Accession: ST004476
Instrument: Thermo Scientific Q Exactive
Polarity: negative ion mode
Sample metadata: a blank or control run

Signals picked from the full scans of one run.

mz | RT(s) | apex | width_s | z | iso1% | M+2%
124.003 | 636 | 2.2e4 | 4 | - | - | -
140.963 | 636 | 8.7e4 | 2 | - | - | -
147.023 | 637 | 3.4e4 | 11 | - | - | -
124.004 | 637 | 2.2e4 | 4 | - | - | -
148.052 | 637 | 2.2e4 | 18 | - | - | -
141.070 | 638 | 8.7e4 | 11 | - | - | -
91.030 | 638 | 6.0e4 | 15 | - | - | -
119.077 | 638 | 4.7e4 | 13 | - | - | -
189.077 | 638 | 2.6e4 | 23 | - | - | -
215.092 | 638 | 2.2e4 | 12 | - | - | -
118.994 | 639 | 3.7e4 | 4 | - | - | -
143.046 | 639 | 2.7e4 | 12 | - | - | -
166.998 | 639 | 2.5e4 | 3 | - | - | -
123.009 | 639 | 2.2e4 | 12 | - | - | -
309.040 | 640 | 9.5e4 | 6 | - | - | -
290.045 | 640 | 2.3e4 | 6 | - | - | -
79.957 | 640 | 2.2e4 | 20 | - | - | -
208.985 | 640 | 5.8e4 | 6 | - | - | -
157.050 | 640 | 5.3e4 | 28 | - | - | -
126.014 | 641 | 4.8e4 | 6 | - | - | -
117.004 | 641 | 7.1e4 | 5 | - | - | -
136.892 | 642 | 2.4e4 | 17 | - | - | -
93.009 | 644 | 2.2e4 | 65 | - | - | -
91.030 | 645 | 5.8e4 | 3 | - | - | -
136.051 | 645 | 2.2e4 | 18 | - | - | -
146.908 | 646 | 3.5e4 | 24 | - | - | -
443.872 | 647 | 3.0e4 | 62 | - | - | -
91.030 | 647 | 7.5e4 | 2 | - | - | -
132.057 | 647 | 8.1e4 | 7 | - | - | -
117.004 | 647 | 6.9e4 | 4 | - | - | -
120.057 | 647 | 4.2e4 | 12 | - | - | -
130.041 | 647 | 3.7e4 | 9 | - | - | -
134.036 | 647 | 3.5e4 | 53 | - | - | -
107.025 | 647 | 2.3e4 | 51 | - | - | -
202.999 | 647 | 2.3e4 | 80 | - | - | -
353.882 | 647 | 2.2e4 | 45 | - | - | -
311.169 | 648 | 2.1e4 | 65 | - | - | -
91.030 | 649 | 5.2e4 | 3 | - | - | -
231.943 | 649 | 8.4e4 | 132 | - | - | -
118.994 | 649 | 4.3e4 | 5 | - | - | -
327.057 | 649 | 2.6e4 | 91 | - | - | -
147.023 | 650 | 3.2e4 | 23 | - | - | -
124.004 | 650 | 2.6e4 | 10 | - | - | -
141.070 | 650 | 8.0e4 | 5 | - | - | -
337.908 | 651 | 7.1e4 | 132 | - | - | -
356.914 | 651 | 2.6e4 | 46 | - | - | -
191.108 | 652 | 2.3e4 | 64 | - | - | -
205.160 | 652 | 4.9e4 | 138 | - | - | -
166.957 | 652 | 6.6e4 | 168 | - | - | -
241.046 | 652 | 2.4e4 | 38 | - | - | -
140.962 | 653 | 7.6e4 | 7 | - | - | -
117.004 | 653 | 6.3e4 | 4 | - | - | -
316.921 | 653 | 4.7e4 | 62 | - | - | -
94.950 | 653 | 4.0e4 | 7 | - | - | -
154.939 | 653 | 2.8e4 | 11 | - | - | -
91.030 | 653 | 6.1e4 | 6 | - | - | -
141.072 | 654 | 6.1e4 | 3 | - | - | -
174.986 | 654 | 3.2e4 | 120 | - | - | -
184.968 | 654 | 8.7e4 | 168 | - | - | -
119.076 | 654 | 4.8e4 | 16 | - | - | -
164.978 | 655 | 3.9e4 | 150 | - | - | -
235.181 | 655 | 2.6e4 | 157 | - | - | -
377.900 | 656 | 4.3e4 | 132 | - | - | -
95.010 | 656 | 4.2e4 | 17 | - | - | -
124.004 | 657 | 2.2e4 | 4 | - | - | -
134.973 | 658 | 7.0e4 | 142 | - | - | -
117.004 | 658 | 7.0e4 | 7 | - | - | -
80.965 | 658 | 2.7e4 | 73 | - | - | -
91.030 | 659 | 5.3e4 | 2 | - | - | -
442.877 | 659 | 2.2e4 | 59 | - | - | -
116.072 | 659 | 4.1e4 | 57 | - | - | -
180.926 | 659 | 2.5e4 | 93 | - | - | -
80.917 | 659 | 2.4e4 | 167 | - | - | -
185.963 | 660 | 1.1e5 | 223 | - | - | -
217.012 | 660 | 2.2e4 | 134 | - | - | -
225.911 | 662 | 2.1e4 | 79 | - | - | -
167.953 | 662 | 4.2e4 | 152 | - | - | -
117.004 | 663 | 7.5e4 | 4 | - | - | -
140.964 | 663 | 8.0e4 | 8 | - | - | -
94.951 | 663 | 4.1e4 | 2 | - | - | -
161.045 | 663 | 2.9e4 | 13 | - | - | -
154.939 | 663 | 2.8e4 | 32 | - | - | -
91.030 | 664 | 4.3e4 | 2 | - | - | -
201.020 | 664 | 2.9e4 | 54 | - | - | -
422.885 | 664 | 2.3e4 | 66 | - | - | -
141.071 | 665 | 7.8e4 | 6 | - | - | -
119.076 | 665 | 4.5e4 | 9 | - | - | -
95.010 | 665 | 4.2e4 | 9 | - | - | -
155.063 | 665 | 2.9e4 | 9 | - | - | -
249.025 | 666 | 3.6e4 | 125 | - | - | -
140.965 | 666 | 6.9e4 | 2 | - | - | -
124.004 | 666 | 2.8e4 | 10 | - | - | -
91.030 | 667 | 5.5e4 | 4 | - | - | -
117.004 | 668 | 6.7e4 | 2 | - | - | -
167.038 | 668 | 2.1e4 | 69 | - | - | -
118.994 | 669 | 4.0e4 | 4 | - | - | -
94.952 | 669 | 3.6e4 | 4 | - | - | -
146.910 | 669 | 3.0e4 | 4 | - | - | -
105.955 | 669 | 2.4e4 | 4 | - | - | -
91.030 | 672 | 6.7e4 | 2 | - | - | -
118.993 | 673 | 5.1e4 | 9 | - | - | -
105.954 | 673 | 3.1e4 | 23 | - | - | -
117.004 | 673 | 6.5e4 | 2 | - | - | -
419.874 | 673 | 2.1e4 | 140 | - | - | -
91.030 | 675 | 5.9e4 | 5 | - | - | -
94.952 | 676 | 3.3e4 | 4 | - | - | -
117.004 | 676 | 7.0e4 | 5 | - | - | -
147.023 | 678 | 3.1e4 | 6 | - | - | -
159.009 | 678 | 4.4e4 | 137 | - | - | -
95.010 | 678 | 4.1e4 | 58 | - | - | -
141.070 | 678 | 7.4e4 | 4 | - | - | -
284.991 | 678 | 2.7e4 | 9 | - | - | -
266.078 | 679 | 2.3e4 | 16 | - | - | -
263.009 | 680 | 1.3e5 | 9 | - | - | -
117.004 | 680 | 6.7e4 | 3 | - | - | -
124.004 | 680 | 2.8e4 | 14 | - | - | -
85.004 | 680 | 2.1e4 | 141 | - | - | -
131.001 | 681 | 2.4e4 | 7 | - | - | -
141.070 | 681 | 8.6e4 | 23 | - | - | -
91.030 | 683 | 4.7e4 | 3 | - | - | -
464.858 | 683 | 2.2e4 | 74 | - | - | -
119.078 | 683 | 4.2e4 | 11 | - | - | -
281.248 | 684 | 1.1e5 | 1 | - | - | -
140.965 | 684 | 7.5e4 | 6 | - | - | -
95.011 | 684 | 3.5e4 | 11 | - | - | -
106.025 | 684 | 2.8e4 | 11 | - | - | -
155.065 | 684 | 2.5e4 | 6 | - | - | -
124.004 | 684 | 2.3e4 | 9 | - | - | -
117.004 | 686 | 6.9e4 | 3 | - | - | -
190.072 | 686 | 2.4e4 | 196 | - | - | -
91.030 | 686 | 5.4e4 | 6 | - | - | -
120.067 | 688 | 1.3e5 | 20 | - | - | -
122.968 | 688 | 5.7e4 | 167 | - | - | -
147.023 | 688 | 3.3e4 | 23 | - | - | -
136.052 | 691 | 2.1e4 | 16 | - | - | -
117.004 | 691 | 7.3e4 | 2 | - | - | -
91.030 | 693 | 4.8e4 | 3 | - | - | -
284.991 | 693 | 2.5e4 | 7 | - | - | -
263.009 | 694 | 1.1e5 | 7 | - | - | -
154.940 | 696 | 2.9e4 | 23 | - | - | -
117.004 | 697 | 6.8e4 | 7 | - | - | -
441.880 | 698 | 2.5e4 | 182 | - | - | -
124.003 | 698 | 2.5e4 | 3 | - | - | -
117.004 | 701 | 6.5e4 | 2 | - | - | -
243.062 | 701 | 2.5e4 | 10 | - | - | -
124.004 | 701 | 2.2e4 | 4 | - | - | -
239.077 | 701 | 4.9e4 | 19 | - | - | -
181.072 | 701 | 2.2e4 | 16 | - | - | -
201.020 | 702 | 2.8e4 | 10 | - | - | -
145.050 | 702 | 1.3e5 | 13 | - | - | -
117.004 | 702 | 7.0e4 | 2 | - | - | -
95.011 | 702 | 3.4e4 | 8 | - | - | -
91.030 | 704 | 4.4e4 | 5 | - | - | -
119.078 | 704 | 4.1e4 | 19 | - | - | -
147.023 | 704 | 3.3e4 | 18 | - | - | -
106.025 | 704 | 3.1e4 | 15 | - | - | -
155.065 | 704 | 2.4e4 | 19 | - | - | -
242.052 | 705 | 9.9e4 | 19 | - | - | -
94.951 | 705 | 3.6e4 | 27 | - | - | -
105.955 | 705 | 3.3e4 | 20 | - | - | -
146.910 | 705 | 3.2e4 | 20 | - | - | -
117.004 | 705 | 6.6e4 | 2 | - | - | -
179.056 | 705 | 9.8e4 | 20 | - | - | -
140.964 | 706 | 8.7e4 | 5 | - | - | -
146.908 | 706 | 3.6e4 | 54 | - | - | -
105.954 | 706 | 3.5e4 | 38 | - | - | -
154.940 | 706 | 2.9e4 | 23 | - | - | -
85.974 | 706 | 2.7e4 | 38 | - | - | -
324.051 | 706 | 2.5e4 | 13 | - | - | -
141.071 | 707 | 8.7e4 | 15 | - | - | -
117.004 | 707 | 6.7e4 | 4 | - | - | -
124.004 | 707 | 2.7e4 | 9 | - | - | -
154.941 | 710 | 2.5e4 | 5 | - | - | -
371.951 | 710 | 2.2e4 | 155 | - | - | -
138.971 | 711 | 3.5e4 | 20 | - | - | -
117.004 | 712 | 7.3e4 | 5 | - | - | -
124.004 | 713 | 2.6e4 | 8 | - | - | -
201.020 | 714 | 2.9e4 | 14 | - | - | -
91.030 | 714 | 4.8e4 | 9 | - | - | -
141.071 | 716 | 8.9e4 | 22 | - | - | -
147.023 | 716 | 3.4e4 | 15 | - | - | -
155.063 | 716 | 3.1e4 | 100 | - | - | -
94.952 | 717 | 3.4e4 | 8 | - | - | -
131.035 | 718 | 6.6e4 | 42 | - | - | -
91.030 | 718 | 4.2e4 | 7 | - | - | -
170.977 | 719 | 2.2e4 | 44 | - | - | -
118.994 | 720 | 4.4e4 | 7 | - | - | -
146.009 | 721 | 2.3e4 | 14 | - | - | -
140.965 | 721 | 5.8e4 | 8 | - | - | -
146.910 | 721 | 2.2e4 | 5 | - | - | -
355.920 | 722 | 4.8e4 | 348 | - | - | -
395.912 | 722 | 2.1e4 | 155 | - | - | -
124.004 | 722 | 2.8e4 | 5 | - | - | -
201.020 | 722 | 2.2e4 | 2 | - | - | -
141.072 | 723 | 6.0e4 | 5 | - | - | -
124.004 | 724 | 2.3e4 | 4 | - | - | -
117.004 | 725 | 6.6e4 | 6 | - | - | -
190.967 | 726 | 2.4e4 | 85 | - | - | -
140.963 | 726 | 8.8e4 | 13 | - | - | -
105.954 | 726 | 3.9e4 | 24 | - | - | -
